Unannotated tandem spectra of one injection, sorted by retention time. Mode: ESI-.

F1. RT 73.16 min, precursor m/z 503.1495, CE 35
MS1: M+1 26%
# m/z (Th)	abundance (%)
251.0873	100
466.2437	2
484.8419	2
488.3402	2

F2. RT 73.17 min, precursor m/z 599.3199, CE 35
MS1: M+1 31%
# m/z (Th)	abundance (%)
241.0348	36
283.2875	100
315.1639	41
419.3306	41
437.3579	2
553.2151	6
554.7241	8
555.6906	2

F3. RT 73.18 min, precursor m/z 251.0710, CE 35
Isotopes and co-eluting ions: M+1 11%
# m/z (Th)	abundance (%)
150.1031	5
180.0795	9
181.0425	12
194.1354	4
195.2006	5
207.1488	26
208.0804	100
209.1217	53
210.0513	18
211.1267	5
223.1025	62
224.1747	81
225.1894	12
237.1803	4

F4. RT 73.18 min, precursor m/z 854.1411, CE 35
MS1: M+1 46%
# m/z (Th)	abundance (%)
558.1426	43
559.1856	31
603.0462	70
793.4649	4
794.5142	9
795.4881	3
809.2449	100

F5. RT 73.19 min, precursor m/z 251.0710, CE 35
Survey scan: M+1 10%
# m/z (Th)	abundance (%)
165.1062	15
173.9095	20
175.0120	11
179.1175	16
193.1190	46
193.8363	24
195.1744	12
206.2228	17
208.0898	73
209.2409	35
222.0558	35
223.0072	100
224.0407	31
235.0636	9

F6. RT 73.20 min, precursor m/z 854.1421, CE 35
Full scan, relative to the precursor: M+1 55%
# m/z (Th)	abundance (%)
558.1497	38
559.2449	41
602.4075	5
603.1235	77
793.4841	5
794.4189	9
795.4510	4
809.1596	100
810.1993	5

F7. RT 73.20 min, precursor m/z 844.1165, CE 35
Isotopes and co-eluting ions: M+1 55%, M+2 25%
# m/z (Th)	abundance (%)
593.2563	57
594.2371	100
595.1597	93

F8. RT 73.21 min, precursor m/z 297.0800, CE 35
# m/z (Th)	abundance (%)
166.9446	14
169.1473	10
183.1349	10
212.8170	17
239.1613	16
251.1916	88
252.2597	20
253.1459	93
253.7617	11
262.0084	25
269.3056	25
279.1418	100
281.1826	43
282.3217	30

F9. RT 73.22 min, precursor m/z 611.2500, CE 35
# m/z (Th)	abundance (%)
206.0715	5
283.3126	6
287.1516	6
327.2355	58
331.1724	9
359.1990	98
371.1940	78
404.3984	8
505.3648	33
523.3176	6
549.2835	28
567.2319	100
583.3293	8
593.2844	5

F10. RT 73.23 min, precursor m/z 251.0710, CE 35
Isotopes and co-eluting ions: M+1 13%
# m/z (Th)	abundance (%)
122.0837	3
146.1266	3
147.1051	3
148.9102	18
178.0366	4
179.0435	8
192.9237	8
206.1605	6
207.1860	54
208.1856	57
209.2042	23
222.0149	33
223.1226	100
224.1569	24

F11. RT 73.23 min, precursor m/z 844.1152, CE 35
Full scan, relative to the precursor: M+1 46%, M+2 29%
# m/z (Th)	abundance (%)
593.2098	56
594.1639	100
595.1504	99

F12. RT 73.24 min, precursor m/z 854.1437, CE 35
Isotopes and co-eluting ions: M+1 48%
# m/z (Th)	abundance (%)
558.0919	42
559.2654	33
602.0969	4
603.0904	69
793.8289	8
794.5778	9
808.2706	4
809.2305	100
810.3232	2

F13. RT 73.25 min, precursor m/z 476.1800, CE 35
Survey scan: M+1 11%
# m/z (Th)	abundance (%)
279.3134	43
360.2645	3
388.2755	100
432.1843	52

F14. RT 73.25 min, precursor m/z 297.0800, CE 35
# m/z (Th)	abundance (%)
235.1570	10
237.2073	12
240.2155	18
251.1706	41
252.2282	15
253.1025	100
255.2383	8
261.8755	16
269.0614	12
271.0034	8
278.2036	9
279.2291	65
281.3228	16
282.2382	25

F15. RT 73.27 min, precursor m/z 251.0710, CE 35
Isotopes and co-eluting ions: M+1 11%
# m/z (Th)	abundance (%)
116.8852	6
148.8696	8
150.0011	5
179.0094	17
180.9914	10
193.0273	14
195.0253	7
205.0766	6
206.0085	8
208.0781	100
209.0011	38
221.9194	28
223.1848	84
224.1059	67

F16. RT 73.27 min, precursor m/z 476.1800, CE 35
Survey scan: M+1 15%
# m/z (Th)	abundance (%)
279.2573	38
360.3327	3
388.2718	100
432.3001	53

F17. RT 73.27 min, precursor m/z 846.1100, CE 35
# m/z (Th)	abundance (%)
593.1411	42
594.1849	100
595.1458	91

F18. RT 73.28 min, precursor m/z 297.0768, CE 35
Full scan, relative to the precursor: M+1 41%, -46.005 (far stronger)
# m/z (Th)	abundance (%)
183.0228	10
184.8706	8
195.2218	16
213.0646	12
235.1358	12
251.2197	26
252.1678	16
259.1038	9
260.9667	8
261.9179	49
268.9540	10
279.0594	100
281.1545	10
282.0738	27

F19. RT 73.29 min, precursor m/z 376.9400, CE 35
# m/z (Th)	abundance (%)
251.0910	100
252.1042	10

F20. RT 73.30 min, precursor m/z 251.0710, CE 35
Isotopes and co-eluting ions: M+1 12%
# m/z (Th)	abundance (%)
104.8868	1
142.9467	1
148.9382	4
180.0212	3
181.1472	2
206.0319	4
207.0643	14
208.0068	14
209.1243	3
209.9691	1
222.0690	7
223.0334	19
224.2440	7
251.0747	100

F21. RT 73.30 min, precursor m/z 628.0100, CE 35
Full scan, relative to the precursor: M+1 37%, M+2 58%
# m/z (Th)	abundance (%)
377.0010	100

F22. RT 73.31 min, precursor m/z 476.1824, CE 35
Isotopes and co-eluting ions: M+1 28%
# m/z (Th)	abundance (%)
279.2700	26
360.3511	2
388.2865	100
432.2073	54

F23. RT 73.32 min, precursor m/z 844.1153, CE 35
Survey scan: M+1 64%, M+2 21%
# m/z (Th)	abundance (%)
593.3121	54
594.1932	92
595.1209	100

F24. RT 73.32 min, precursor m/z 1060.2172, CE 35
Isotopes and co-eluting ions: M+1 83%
# m/z (Th)	abundance (%)
809.2386	29
810.2286	100
811.2902	84

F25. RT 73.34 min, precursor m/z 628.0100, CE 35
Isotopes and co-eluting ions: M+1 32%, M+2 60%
# m/z (Th)	abundance (%)
376.9892	100

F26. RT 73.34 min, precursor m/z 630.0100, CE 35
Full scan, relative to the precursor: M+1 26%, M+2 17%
# m/z (Th)	abundance (%)
377.0686	32
378.1314	37
379.0167	100

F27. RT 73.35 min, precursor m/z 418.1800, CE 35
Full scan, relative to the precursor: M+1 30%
# m/z (Th)	abundance (%)
344.2561	2
359.1772	9
374.2669	100
403.2860	3

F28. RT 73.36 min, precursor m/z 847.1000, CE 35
# m/z (Th)	abundance (%)
593.1619	5
594.1727	15
595.1383	100
596.2359	29

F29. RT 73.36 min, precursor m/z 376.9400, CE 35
# m/z (Th)	abundance (%)
251.0893	100
252.0734	12

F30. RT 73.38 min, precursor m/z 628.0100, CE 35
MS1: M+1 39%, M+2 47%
# m/z (Th)	abundance (%)
251.0950	2
376.9929	100

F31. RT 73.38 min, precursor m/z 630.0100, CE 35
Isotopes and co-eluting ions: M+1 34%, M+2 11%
# m/z (Th)	abundance (%)
377.0270	30
378.1147	45
379.0308	100

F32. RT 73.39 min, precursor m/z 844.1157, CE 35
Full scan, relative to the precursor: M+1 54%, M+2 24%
# m/z (Th)	abundance (%)
593.1125	100

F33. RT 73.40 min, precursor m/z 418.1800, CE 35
# m/z (Th)	abundance (%)
359.1866	12
374.2356	100
403.0796	3

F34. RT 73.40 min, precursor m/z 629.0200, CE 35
# m/z (Th)	abundance (%)
377.0402	100
378.1102	16

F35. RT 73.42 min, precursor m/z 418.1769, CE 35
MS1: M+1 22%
# m/z (Th)	abundance (%)
359.1786	12
374.2360	100
403.1971	3

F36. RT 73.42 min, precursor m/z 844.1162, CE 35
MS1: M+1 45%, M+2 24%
# m/z (Th)	abundance (%)
593.1328	100

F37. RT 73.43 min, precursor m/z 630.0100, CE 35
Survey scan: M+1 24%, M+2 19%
# m/z (Th)	abundance (%)
377.0713	26
378.0247	27
378.9875	100

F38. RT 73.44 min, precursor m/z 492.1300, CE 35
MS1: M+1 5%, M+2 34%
# m/z (Th)	abundance (%)
454.1539	54
455.2859	39
456.3070	100

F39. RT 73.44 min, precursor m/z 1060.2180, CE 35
# m/z (Th)	abundance (%)
808.6061	12
809.2368	100

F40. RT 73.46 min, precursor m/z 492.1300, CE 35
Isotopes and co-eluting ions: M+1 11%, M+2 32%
# m/z (Th)	abundance (%)
454.2475	44
455.3483	23
456.2265	100

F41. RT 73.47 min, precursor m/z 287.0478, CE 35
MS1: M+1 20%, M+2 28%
# m/z (Th)	abundance (%)
242.2464	3
251.0608	100
269.0854	7

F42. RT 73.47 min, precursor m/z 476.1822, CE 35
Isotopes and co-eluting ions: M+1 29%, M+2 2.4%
# m/z (Th)	abundance (%)
279.2814	36
360.2826	2
388.2895	80
389.3718	100
432.2289	47
433.3146	87
459.3531	3
462.3493	2

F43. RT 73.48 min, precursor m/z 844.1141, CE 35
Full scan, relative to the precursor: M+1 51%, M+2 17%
# m/z (Th)	abundance (%)
593.1455	100

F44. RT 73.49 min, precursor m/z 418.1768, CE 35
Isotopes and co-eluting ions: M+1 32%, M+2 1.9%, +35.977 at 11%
# m/z (Th)	abundance (%)
359.1871	12
360.2855	6
374.2324	100
375.2445	49
403.2521	4
404.3014	2

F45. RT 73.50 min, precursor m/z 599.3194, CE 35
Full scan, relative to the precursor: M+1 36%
# m/z (Th)	abundance (%)
223.0486	3
240.9941	29
283.2952	100
315.1587	33
333.2717	3
419.3550	43
536.2714	2
554.3030	4
555.5460	2
581.2250	3

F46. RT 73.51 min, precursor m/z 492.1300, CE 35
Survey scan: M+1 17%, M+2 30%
# m/z (Th)	abundance (%)
454.2475	45
455.2536	20
456.2357	100

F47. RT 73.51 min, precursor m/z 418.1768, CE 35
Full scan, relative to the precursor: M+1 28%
# m/z (Th)	abundance (%)
359.1802	14
360.3202	6
374.2193	100
375.2701	49
403.3135	4

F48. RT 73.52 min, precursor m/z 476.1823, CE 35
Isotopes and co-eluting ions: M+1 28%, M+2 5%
# m/z (Th)	abundance (%)
279.3021	35
280.3233	11
388.2764	48
389.3453	90
432.3253	28
433.2437	100
441.2949	2
462.0890	2

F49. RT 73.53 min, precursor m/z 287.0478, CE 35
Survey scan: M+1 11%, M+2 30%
# m/z (Th)	abundance (%)
242.2836	2
251.1776	100
269.0369	14

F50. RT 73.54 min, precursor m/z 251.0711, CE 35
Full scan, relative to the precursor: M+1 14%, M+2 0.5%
# m/z (Th)	abundance (%)
173.9717	5
178.9851	12
181.1077	12
207.1846	83
208.2318	47
209.1894	11
221.9938	83
223.2714	100
233.1356	3

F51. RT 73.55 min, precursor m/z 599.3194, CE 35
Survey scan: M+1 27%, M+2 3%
# m/z (Th)	abundance (%)
223.0428	4
240.9992	36
283.2932	100
315.1713	31
419.2936	42
554.2850	2
555.2372	3

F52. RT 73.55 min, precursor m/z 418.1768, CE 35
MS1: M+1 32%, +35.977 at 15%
# m/z (Th)	abundance (%)
359.2391	10
360.2357	5
374.2245	100
375.2231	45
403.2227	3

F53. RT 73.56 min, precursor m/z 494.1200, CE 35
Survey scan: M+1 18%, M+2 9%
# m/z (Th)	abundance (%)
449.4036	3
450.2645	3
455.3618	15
456.2516	100
457.2541	28
458.2061	67
459.2788	3

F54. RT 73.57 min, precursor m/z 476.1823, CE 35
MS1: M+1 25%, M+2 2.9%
# m/z (Th)	abundance (%)
279.2899	26
388.2478	59
389.3705	63
432.1748	54
433.2262	100
459.4355	3
462.3081	4

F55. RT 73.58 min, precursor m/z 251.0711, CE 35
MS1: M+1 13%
# m/z (Th)	abundance (%)
122.0448	5
167.0458	7
169.0639	8
179.0849	27
193.2375	11
195.1134	7
204.8729	15
207.0399	64
208.1151	60
209.1674	28
215.8870	5
223.1067	100
224.0768	7
232.2188	6

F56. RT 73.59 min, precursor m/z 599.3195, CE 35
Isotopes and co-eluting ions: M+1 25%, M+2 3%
# m/z (Th)	abundance (%)
223.0245	7
241.1436	87
315.2255	86
419.3308	100
437.2044	9
511.7820	3
536.2962	5
537.0889	4
552.8292	4
554.1733	3
555.2961	6
562.9313	5
581.3296	8
584.7930	3

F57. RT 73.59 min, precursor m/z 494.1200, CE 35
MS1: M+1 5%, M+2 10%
# m/z (Th)	abundance (%)
449.3993	2
450.4194	4
455.2234	24
456.2381	100
457.2378	59
458.2310	65

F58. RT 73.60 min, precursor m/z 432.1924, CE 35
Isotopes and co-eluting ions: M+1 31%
# m/z (Th)	abundance (%)
179.9582	6
239.1164	28
241.2644	21
253.1058	2
285.2014	6
360.3377	5
388.3104	100
394.2603	4
396.0011	3
397.1623	3
404.3697	9
414.3466	31
417.2442	7
418.2680	2

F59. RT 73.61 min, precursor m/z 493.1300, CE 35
# m/z (Th)	abundance (%)
449.2697	3
454.2521	44
455.2552	39
456.2705	100
457.2208	87
458.2780	6

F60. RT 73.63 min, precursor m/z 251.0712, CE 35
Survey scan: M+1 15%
# m/z (Th)	abundance (%)
105.0475	8
174.0975	5
179.1206	17
179.9485	14
195.1391	6
207.0207	56
208.0255	65
209.0536	25
210.1046	7
222.2167	61
223.1087	100
224.1584	9
232.0092	12
237.2369	8

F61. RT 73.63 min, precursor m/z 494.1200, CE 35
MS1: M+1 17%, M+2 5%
# m/z (Th)	abundance (%)
455.3397	9
456.1942	100
457.2333	22
458.1733	68
475.7446	2
476.4259	3

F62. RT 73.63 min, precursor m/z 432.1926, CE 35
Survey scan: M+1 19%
# m/z (Th)	abundance (%)
180.0226	5
239.2470	25
241.1629	18
253.2829	4
285.1678	9
388.2491	100
389.0540	5
394.1864	10
395.2386	3
396.2841	3
404.2261	13
414.2104	23
417.0755	6
418.0327	6

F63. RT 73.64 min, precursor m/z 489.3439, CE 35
# m/z (Th)	abundance (%)
153.9313	3
352.3802	3
454.1411	100

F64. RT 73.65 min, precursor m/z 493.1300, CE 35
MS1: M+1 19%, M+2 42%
# m/z (Th)	abundance (%)
454.2162	53
455.2694	39
456.2543	100
457.2197	73
458.3088	4
474.8916	2

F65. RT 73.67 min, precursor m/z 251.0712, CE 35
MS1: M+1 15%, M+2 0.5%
# m/z (Th)	abundance (%)
148.9483	6
165.0694	5
174.1193	7
179.0869	10
181.1269	6
193.0831	7
195.1996	7
206.0682	13
207.1673	70
208.1200	100
209.1594	17
222.0297	49
223.1911	96
224.1087	17

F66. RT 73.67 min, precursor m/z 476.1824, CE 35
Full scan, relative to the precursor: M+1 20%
# m/z (Th)	abundance (%)
388.3106	38
432.2844	100
440.1396	4

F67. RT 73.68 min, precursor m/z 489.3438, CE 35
# m/z (Th)	abundance (%)
154.0566	4
453.3020	6
454.2094	100

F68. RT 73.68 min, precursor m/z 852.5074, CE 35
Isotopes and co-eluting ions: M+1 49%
# m/z (Th)	abundance (%)
526.3555	2
669.4459	6
701.5872	9
713.4993	2
721.5539	6
781.6540	2
792.7040	30
793.4800	100
805.8933	3

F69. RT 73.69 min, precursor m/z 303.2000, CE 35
# m/z (Th)	abundance (%)
285.2525	100
287.2020	4

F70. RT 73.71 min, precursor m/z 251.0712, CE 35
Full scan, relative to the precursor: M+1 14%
# m/z (Th)	abundance (%)
148.8725	15
153.1512	9
195.1557	14
204.8484	7
207.1187	67
208.1185	59
209.1585	39
210.1416	12
215.8626	12
222.1910	30
223.0862	100
224.1259	31
231.2554	8
233.2634	7

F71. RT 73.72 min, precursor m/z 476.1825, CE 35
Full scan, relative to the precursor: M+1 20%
# m/z (Th)	abundance (%)
279.2307	19
388.3047	39
432.2112	100
440.2157	5
457.4296	2
458.3214	3

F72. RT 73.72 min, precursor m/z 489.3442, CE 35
# m/z (Th)	abundance (%)
154.1101	5
352.3444	4
452.5522	3
454.1960	100

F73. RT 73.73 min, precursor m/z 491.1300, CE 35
# m/z (Th)	abundance (%)
154.0484	2
454.2041	100
455.2053	85
456.2842	22

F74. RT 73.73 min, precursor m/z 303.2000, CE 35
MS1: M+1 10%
# m/z (Th)	abundance (%)
285.2179	100
287.2306	3

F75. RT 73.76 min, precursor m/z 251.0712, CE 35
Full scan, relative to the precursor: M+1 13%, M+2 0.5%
# m/z (Th)	abundance (%)
105.0316	3
149.0637	5
150.0544	4
179.0541	4
180.1405	13
193.1406	7
193.8811	6
207.1426	73
208.0863	50
209.0900	37
222.0626	43
223.1774	100
224.0186	24
233.1740	16

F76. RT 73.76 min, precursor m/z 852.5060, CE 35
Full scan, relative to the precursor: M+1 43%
# m/z (Th)	abundance (%)
669.5698	3
675.2210	3
701.5203	9
713.5598	3
721.6360	5
792.7797	35
793.5953	100

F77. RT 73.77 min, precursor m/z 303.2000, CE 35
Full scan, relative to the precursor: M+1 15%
# m/z (Th)	abundance (%)
285.2004	100
287.2462	2

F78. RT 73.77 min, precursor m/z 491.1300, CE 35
# m/z (Th)	abundance (%)
445.2820	3
454.1677	100
455.2503	61
456.2679	9

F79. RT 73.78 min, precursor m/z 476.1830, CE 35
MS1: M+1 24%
# m/z (Th)	abundance (%)
279.3194	26
388.3766	29
432.2124	100
440.2032	11
457.4643	2
460.5500	2

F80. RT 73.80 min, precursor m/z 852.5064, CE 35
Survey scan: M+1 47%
# m/z (Th)	abundance (%)
295.1974	2
375.2974	2
588.6718	2
669.5421	3
701.3815	13
781.5163	6
792.8049	36
793.5280	100
816.1840	3
834.3512	5

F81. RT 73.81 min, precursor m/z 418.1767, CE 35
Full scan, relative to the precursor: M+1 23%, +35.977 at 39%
# m/z (Th)	abundance (%)
359.2536	13
374.1754	100
375.2975	3
403.1968	4

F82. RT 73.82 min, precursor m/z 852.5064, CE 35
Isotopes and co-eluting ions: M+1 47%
# m/z (Th)	abundance (%)
295.2346	3
657.1403	2
701.3047	10
702.4613	3
713.6684	3
722.2302	3
781.3101	8
782.3613	5
792.5673	33
793.4305	100
794.4968	73
807.5141	3
817.9431	3
834.8917	2

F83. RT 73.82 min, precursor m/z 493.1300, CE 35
# m/z (Th)	abundance (%)
403.2339	3
447.0521	4
449.1342	2
454.2707	37
455.2848	49
456.2307	83
457.1809	100
458.2729	5
474.7428	3
478.2843	4

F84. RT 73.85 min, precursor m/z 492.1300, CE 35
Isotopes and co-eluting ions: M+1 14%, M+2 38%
# m/z (Th)	abundance (%)
454.2251	52
455.2012	16
456.2093	100

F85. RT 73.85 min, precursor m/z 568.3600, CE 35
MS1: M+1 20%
# m/z (Th)	abundance (%)
499.8791	2
508.3874	100
509.1668	3
524.4521	3
532.1769	16
550.5486	3
551.4602	2
554.3574	3

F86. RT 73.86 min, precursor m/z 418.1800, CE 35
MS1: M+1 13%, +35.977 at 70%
# m/z (Th)	abundance (%)
359.2929	16
374.2296	100
380.0240	2
399.4569	5
400.3732	2
403.2044	4

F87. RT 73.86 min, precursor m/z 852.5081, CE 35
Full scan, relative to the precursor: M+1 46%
# m/z (Th)	abundance (%)
669.6326	5
670.6619	4
701.4375	4
702.4616	6
781.4855	5
792.8302	25
793.5219	100
794.4999	64
807.2107	4

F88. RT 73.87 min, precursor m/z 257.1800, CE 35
# m/z (Th)	abundance (%)
195.1845	70
213.1523	3
221.0500	3
239.1905	100

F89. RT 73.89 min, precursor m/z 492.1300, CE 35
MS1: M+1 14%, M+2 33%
# m/z (Th)	abundance (%)
454.2039	44
455.2604	17
456.2339	100
457.3418	2

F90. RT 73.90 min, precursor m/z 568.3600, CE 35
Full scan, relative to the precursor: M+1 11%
# m/z (Th)	abundance (%)
508.3995	100
532.1254	18
550.1209	3

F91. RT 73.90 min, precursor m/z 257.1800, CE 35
# m/z (Th)	abundance (%)
195.2029	70
213.1589	3
239.1919	100
242.2231	4

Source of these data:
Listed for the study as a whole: food metagenome, blank sample
Instrument: LTQ-FT (Thermo Fisher Scientific)
Sample: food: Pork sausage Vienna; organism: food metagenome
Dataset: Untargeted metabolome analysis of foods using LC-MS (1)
